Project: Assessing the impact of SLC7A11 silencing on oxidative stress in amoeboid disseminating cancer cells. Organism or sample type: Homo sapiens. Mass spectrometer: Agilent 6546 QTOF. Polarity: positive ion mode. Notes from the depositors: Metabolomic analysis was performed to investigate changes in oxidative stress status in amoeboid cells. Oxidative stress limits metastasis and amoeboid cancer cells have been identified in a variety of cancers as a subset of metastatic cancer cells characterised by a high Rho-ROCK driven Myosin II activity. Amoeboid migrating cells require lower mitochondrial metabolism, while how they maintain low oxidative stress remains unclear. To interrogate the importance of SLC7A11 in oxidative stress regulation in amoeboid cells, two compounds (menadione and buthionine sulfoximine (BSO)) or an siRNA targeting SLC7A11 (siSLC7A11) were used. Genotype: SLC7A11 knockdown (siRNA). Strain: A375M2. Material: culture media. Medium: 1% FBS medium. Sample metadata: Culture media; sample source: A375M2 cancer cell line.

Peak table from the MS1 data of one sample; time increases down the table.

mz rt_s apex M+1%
180.929 467 1.1e4 -
153.101 467 9.0e3 -
298.868 467 8.5e3 -
311.129 467 8.2e3 -
281.104 467 8.0e3 -
503.208 467 8.0e3 -
198.072 467 7.5e3 -
769.052 467 7.4e3 -
168.087 467 7.2e3 -
477.007 467 7.1e3 -
554.141 467 7.1e3 -
579.121 467 6.2e3 -
285.080 468 3.3e4 15
142.085 468 3.3e4 -
122.070 468 3.1e4 -
213.121 468 3.0e4 13
455.026 468 1.6e4 -
136.074 468 1.6e4 -
311.123 468 1.2e4 -
412.860 468 1.2e4 -
350.118 468 1.1e4 -
182.080 468 1.0e4 -
186.074 468 8.4e3 -
279.064 468 7.8e3 -
262.163 468 7.2e3 -
434.842 468 5.8e3 -
137.045 469 4.0e4 12
247.086 469 3.5e4 18
486.121 469 3.3e4 17
334.109 469 9.9e3 -
180.086 469 9.6e3 -
404.189 470 1.5e4 29
275.108 470 1.2e4 -
508.103 470 7.5e3 -
165.029 470 6.4e3 -
357.078 470 5.6e3 -
657.151 471 3.7e4 25
651.135 471 2.8e4 19
184.041 471 2.1e4 -
542.988 471 1.8e4 16
260.089 471 1.5e4 -
160.041 471 1.2e4 -
527.021 471 1.2e4 -
127.061 471 1.1e4 -
635.395 471 1.0e4 -
429.231 471 9.6e3 -
251.076 471 9.4e3 -
585.155 471 8.7e3 -
579.148 471 8.6e3 -
505.030 471 7.6e3 36
558.954 471 7.3e3 -
197.988 471 6.8e3 -
183.057 471 6.7e3 -
718.950 471 6.7e3 -
740.932 471 6.6e3 -
250.037 471 6.5e3 -
849.070 471 6.4e3 -
202.052 472 3.1e4 -
306.096 472 3.0e4 -
679.133 472 2.3e4 36
385.242 472 1.9e4 -
532.103 472 1.8e4 -
444.141 472 1.8e4 32
131.037 472 1.7e4 -
407.223 472 1.5e4 -
494.144 472 1.5e4 43
564.970 472 1.5e4 -
106.072 472 1.5e4 -
538.121 472 1.4e4 32
549.003 472 1.3e4 -
570.987 472 1.2e4 -
673.115 472 1.1e4 -
336.150 472 1.1e4 -
609.218 472 8.7e3 39
223.049 472 8.6e3 -
133.053 472 8.5e3 -
261.073 472 7.3e3 -
150.062 472 7.3e3 -
428.164 472 7.1e3 39
893.041 472 6.3e3 -
855.094 472 6.3e3 -
725.180 472 6.2e3 53
871.057 472 5.7e3 -
719.164 472 5.7e3 60
269.055 473 2.2e4 -
158.034 473 1.7e4 -
364.016 473 1.2e4 -
485.355 473 9.7e3 -
146.059 473 7.9e3 -
262.076 473 7.8e3 -
106.041 473 7.3e3 -
516.126 473 6.5e3 -
752.030 473 5.8e3 -
319.134 474 1.4e4 -
227.100 474 1.1e4 -
148.063 474 9.9e3 -
249.082 474 8.0e3 -
383.189 474 7.6e3 -
326.076 474 7.4e3 -
245.184 474 6.3e3 -
